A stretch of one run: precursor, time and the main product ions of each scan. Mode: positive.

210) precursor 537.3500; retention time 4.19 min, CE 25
197.1264/85
198.9781/39
238.0467/25
255.8582/25
256.2645/91
257.2680/100
269.0965/25
283.7578/53
307.2637/32
308.2677/46

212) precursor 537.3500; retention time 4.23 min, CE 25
160.8300/22
197.1275/60
198.9806/31
204.8119/22
256.2642/100
257.2673/87
283.7580/33
284.9290/23
307.2603/21
308.2666/31

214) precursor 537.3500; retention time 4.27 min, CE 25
197.1262/77
198.9854/60
246.0591/30
256.2636/92
257.2680/84
283.7569/100
307.2605/37
308.2662/36
348.1880/29
366.4146/34

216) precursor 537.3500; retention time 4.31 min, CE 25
197.1260/63
198.9812/45
231.1322/20
243.9807/26
256.2638/52
257.2673/50
283.7579/71
294.9631/22
308.2657/32
467.2343/100

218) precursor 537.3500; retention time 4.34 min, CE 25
172.1095/5
188.9346/6
197.1274/17
198.9762/10
198.9879/5
257.2677/8
283.7574/17
297.0351/5
397.1586/19
467.2346/100

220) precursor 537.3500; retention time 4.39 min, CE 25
141.0962/3
184.2335/3
197.1231/11
198.9808/5
226.9708/3
283.7580/6
298.8222/4
397.1564/19
442.7476/5
467.2347/100

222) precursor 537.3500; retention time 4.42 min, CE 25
197.1272/13
198.9850/11
270.8825/5
283.7571/10
315.7866/5
397.1566/17
420.2843/4
442.7502/5
467.2346/100
471.4227/4

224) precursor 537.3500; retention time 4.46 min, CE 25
197.1222/24
198.9821/20
199.7941/9
247.9955/9
283.7574/28
327.8134/9
334.8764/9
397.1557/19
461.4291/9
467.2343/100

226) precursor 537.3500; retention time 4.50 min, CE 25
197.1276/81
197.9149/28
198.9832/60
209.7574/25
283.7579/68
330.2567/26
442.7154/24
467.2333/100
493.2240/24
506.3778/24

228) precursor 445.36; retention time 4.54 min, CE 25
159.1356/35
197.1258/100
198.9813/66
283.7574/95
320.0722/32
343.3433/34
354.7223/31
381.0674/37
384.4043/36
442.7345/46

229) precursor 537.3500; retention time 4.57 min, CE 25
184.8069/29
197.1265/100
198.9818/70
211.9263/31
283.7568/58
346.2778/30
442.7342/41
445.1762/31
459.1846/34
467.2351/84

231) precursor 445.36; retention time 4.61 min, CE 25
130.0776/29
145.1064/28
145.8163/28
197.1261/83
198.9857/62
221.8306/28
274.0209/28
283.7577/100
302.0312/32
390.4644/29

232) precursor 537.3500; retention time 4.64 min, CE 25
158.0457/41
190.9368/46
197.1230/100
198.9823/98
236.9793/49
264.9207/43
279.2614/44
283.7572/74
441.7646/45
442.7193/50

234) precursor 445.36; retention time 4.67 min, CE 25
140.0817/36
174.0231/39
197.1247/100
198.9526/37
198.9843/72
240.9241/36
252.8106/39
283.7573/76
296.8725/44
300.9258/36

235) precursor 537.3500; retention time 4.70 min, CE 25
137.0057/26
197.1263/94
198.9895/55
257.0875/30
283.7579/100
383.2612/26
411.1508/32
442.7433/43
497.4151/27
522.1950/27

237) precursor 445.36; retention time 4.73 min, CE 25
122.0294/29
197.1247/100
198.9783/41
198.9886/37
234.8368/29
283.7579/79
296.8171/29
325.3112/27
330.3773/27
442.7402/35

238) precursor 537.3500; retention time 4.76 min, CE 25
141.8957/32
187.0024/34
197.1245/99
198.9848/100
276.9547/33
283.7572/66
302.0700/32
364.7016/36
469.9618/39
535.5784/35

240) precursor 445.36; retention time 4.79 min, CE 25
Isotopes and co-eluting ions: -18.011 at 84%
124.0197/39
149.1397/37
197.1163/100
198.9848/74
283.7575/52
314.8050/36
370.3077/37
396.9333/40
400.0164/37
427.3557/43

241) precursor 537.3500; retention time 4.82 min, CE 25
135.0076/36
139.8851/36
181.9760/33
197.1190/100
197.1991/37
198.9792/53
236.0928/33
283.7564/73
295.9554/40
442.7516/35

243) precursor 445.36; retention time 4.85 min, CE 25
115.9987/42
191.1274/40
197.1242/98
198.9784/85
257.1488/38
262.2411/39
283.7573/100
344.6635/37
429.0893/94
430.1647/43

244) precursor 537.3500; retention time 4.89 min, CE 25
173.2019/34
197.1230/87
198.9824/74
214.2307/35
283.7570/100
320.6982/43
325.0987/40
409.2564/35
442.7430/41
466.8242/42

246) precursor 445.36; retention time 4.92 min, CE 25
140.1535/20
197.1194/70
198.9799/32
258.0731/20
283.7573/50
308.3747/23
361.3635/19
429.0875/100
429.9040/21
442.7744/26

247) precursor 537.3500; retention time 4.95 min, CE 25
177.9203/32
182.0970/35
197.1215/100
198.9848/72
212.1534/35
304.7180/30
372.3618/31
402.3485/30
456.8081/32
496.0332/35

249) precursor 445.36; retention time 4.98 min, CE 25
127.1071/22
129.9402/22
169.1177/24
193.8980/25
197.1210/66
198.9803/25
228.9959/23
259.7774/22
283.7575/83
429.0885/100

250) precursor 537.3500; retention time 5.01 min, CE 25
167.0275/26
197.1222/100
198.8971/34
198.9816/65
201.1867/29
283.7571/80
301.3052/30
371.2326/32
442.7308/46
480.5735/26

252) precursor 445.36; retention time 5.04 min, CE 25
118.1165/21
139.1330/19
178.1946/19
197.1229/43
198.9863/49
283.7574/57
347.7965/19
349.0531/20
427.3577/26
429.0884/100

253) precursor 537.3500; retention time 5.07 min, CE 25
142.1494/41
197.1256/92
198.9834/66
211.2056/34
283.1474/29
283.7579/100
376.3480/34
403.3133/33
442.7329/50
450.5382/35

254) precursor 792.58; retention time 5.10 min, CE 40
246.1682/34
283.7575/100
298.9515/35
342.8366/34
396.7233/33
397.2513/33
435.5049/34
599.5445/34
618.6990/34
641.8802/34

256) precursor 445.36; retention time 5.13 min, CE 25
156.1917/39
197.1275/100
197.1744/32
198.9845/70
259.8137/31
283.7573/49
315.6573/41
316.9973/31
427.3565/98
429.0880/63

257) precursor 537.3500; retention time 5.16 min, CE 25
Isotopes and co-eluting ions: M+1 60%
175.1667/31
197.1273/96
198.9845/42
241.9735/33
283.7572/100
293.3005/29
345.8968/29
370.2039/33
389.3220/29
518.8595/38

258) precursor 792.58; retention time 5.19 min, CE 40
273.1526/54
283.7579/100
330.3930/49
434.6694/49
452.2099/63
490.5613/58
503.2956/57
513.2617/51
536.2769/65
544.0223/50

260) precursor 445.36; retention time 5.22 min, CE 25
142.0164/23
197.1241/74
198.9865/54
227.1252/25
260.7741/23
283.7577/100
291.8788/23
427.3556/48
442.5218/23
442.7326/37

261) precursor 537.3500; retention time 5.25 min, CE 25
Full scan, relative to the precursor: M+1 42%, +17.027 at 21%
141.8660/35
197.1261/85
198.9836/70
237.1675/35
256.3101/35
276.8952/36
283.7575/100
312.2705/36
470.4296/35
510.5617/34

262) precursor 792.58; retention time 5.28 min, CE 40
230.2692/61
246.0833/63
283.7569/100
501.9314/60
529.1638/58
540.4607/65
582.4171/60
618.6847/72
737.9327/81
780.4177/58

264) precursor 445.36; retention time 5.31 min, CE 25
179.7962/32
180.8680/42
197.1279/100
198.9859/74
243.1454/36
244.8105/35
283.7571/88
283.8538/33
407.8205/33
427.3602/62

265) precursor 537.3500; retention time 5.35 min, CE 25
147.9023/33
174.9349/36
181.2091/32
197.1305/100
198.9832/57
283.7572/77
360.1413/33
433.9904/37
442.7426/42
524.3171/35

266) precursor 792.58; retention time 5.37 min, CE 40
222.7666/70
231.1945/65
271.2516/63
313.1411/70
315.6624/88
492.0484/70
571.5637/66
658.2160/61
756.2787/65
766.9860/100

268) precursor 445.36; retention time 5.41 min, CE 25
169.1530/38
197.1299/100
198.9839/66
283.7576/100
289.2899/33
307.3009/47
347.9389/33
377.4548/32
427.3568/81
428.1927/34

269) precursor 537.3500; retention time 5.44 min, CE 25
197.1259/100
198.9822/55
203.1538/35
214.9836/33
238.0846/33
283.7578/88
390.3281/34
409.0754/35
442.7731/36
458.2653/34

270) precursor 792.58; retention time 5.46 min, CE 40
217.2013/54
283.7566/100
355.7561/65
412.8425/49
429.6513/72
437.9105/66
442.7405/51
640.7277/69
641.1215/59
649.6945/49

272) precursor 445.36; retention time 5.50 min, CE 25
197.1242/100
198.9784/48
198.9876/50
283.7574/92
289.2898/57
306.1302/34
362.2030/33
427.3574/95
429.6502/39
442.7204/35

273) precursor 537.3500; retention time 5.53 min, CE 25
197.1275/92
198.9831/61
228.9753/32
231.8044/33
283.7578/100
373.8787/36
384.7884/34
389.0789/31
419.7726/32
440.0502/33

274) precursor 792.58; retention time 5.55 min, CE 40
246.7264/42
255.9459/42
283.7571/100
443.8672/41
467.2042/41
471.5224/45
487.5488/46
710.3872/44
737.7079/53
756.0441/46

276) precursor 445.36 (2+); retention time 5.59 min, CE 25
117.8430/34
197.1327/100
198.9875/50
260.5301/33
273.5085/36
283.7577/68
289.2889/62
307.3002/43
427.3583/70
442.7485/48

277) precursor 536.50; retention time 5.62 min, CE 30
170.8614/35
197.1289/100
198.9895/73
278.3434/33
283.7573/56
336.0378/33
379.3857/34
425.7587/36
508.3444/37
531.0022/36

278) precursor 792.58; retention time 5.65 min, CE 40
243.1186/27
243.1246/28
283.7581/50
429.6573/39
526.8535/29
591.8787/27
594.4787/29
625.0443/29
697.5736/27
733.4214/100

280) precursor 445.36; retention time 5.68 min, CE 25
151.9340/30
197.1282/98
198.9884/58
283.7579/100
289.2901/47
350.2123/30
401.8859/32
406.4208/32
427.3567/81
429.6518/32

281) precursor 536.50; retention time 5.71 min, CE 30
161.8141/34
197.1311/100
198.9824/89
283.7566/64
307.2635/39
356.3567/40
372.7262/32
397.8995/36
419.2209/42
505.2873/43

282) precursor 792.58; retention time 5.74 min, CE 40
206.8785/28
226.7935/28
283.7582/100
321.2424/28
362.1923/33
437.9134/41
442.6585/30
524.7149/33
703.6105/28
733.4202/63

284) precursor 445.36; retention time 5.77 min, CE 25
178.9697/30
188.9232/30
197.1332/100
198.9797/69
249.9080/31
283.7575/97
289.2901/64
307.2998/62
409.3480/52
427.3568/94

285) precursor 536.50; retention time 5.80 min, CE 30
159.8550/45
176.1107/44
197.1309/100
198.9825/94
229.0413/39
246.2413/36
277.0972/35
283.7573/71
429.6571/60
486.3850/37

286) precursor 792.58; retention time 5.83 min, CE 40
281.1164/59
283.7560/100
286.3086/61
287.1830/49
348.6743/55
391.1972/50
416.6570/48
589.2859/50
735.2196/46
740.6014/58

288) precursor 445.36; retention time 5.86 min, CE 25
197.1331/59
198.9747/23
198.9857/31
283.7565/39
289.2894/44
307.2998/50
399.3596/30
417.3719/25
427.3581/100
432.2393/23

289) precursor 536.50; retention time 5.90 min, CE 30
157.0286/38
182.1063/31
197.1323/100
198.9851/64
255.1523/33
264.2682/39
265.0261/33
283.7582/47
333.3389/34
418.8318/34

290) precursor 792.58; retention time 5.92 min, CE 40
283.7565/100
291.3334/26
317.8434/27
353.7652/28
384.0193/27
541.1871/28
651.8636/27
652.8618/26
692.3642/26
729.3278/26

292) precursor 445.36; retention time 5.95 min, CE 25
125.9344/29
179.9525/26
197.1298/78
198.9880/66
219.2604/30
283.7578/51
352.4265/29
367.8414/27
417.3721/32
427.3576/100

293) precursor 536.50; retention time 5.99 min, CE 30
157.8763/35
197.1313/100
198.9870/58
283.7578/74
297.0529/33
366.8047/32
398.8629/33
424.1426/37
516.6637/31
518.4951/39

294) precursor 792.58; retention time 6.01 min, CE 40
223.0210/55
283.7565/100
318.7747/46
370.7670/52
403.4680/51
443.7696/50
450.0004/49
462.1743/67
608.6313/49
761.0861/49

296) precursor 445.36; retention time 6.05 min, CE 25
155.8735/25
157.9699/26
197.1254/76
198.9772/56
283.7572/100
283.8264/28
289.2894/37
307.3004/32
315.6571/37
427.3558/43

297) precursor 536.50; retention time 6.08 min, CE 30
181.9709/6
197.1308/16
198.9876/16
264.2690/100
282.2794/19
283.7573/16
285.7284/7
506.4956/14
518.4183/7
518.4933/39

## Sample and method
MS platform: Thermo LTQ XL
Run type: pooled QC
Method: reversed phase C18 UPLC, LTQ XL
Sample: material: Lung; chromatography: Reversed phase; ACQUITY UPLC BEH C18 (50 x 2.1mm,1.7um)
Dataset: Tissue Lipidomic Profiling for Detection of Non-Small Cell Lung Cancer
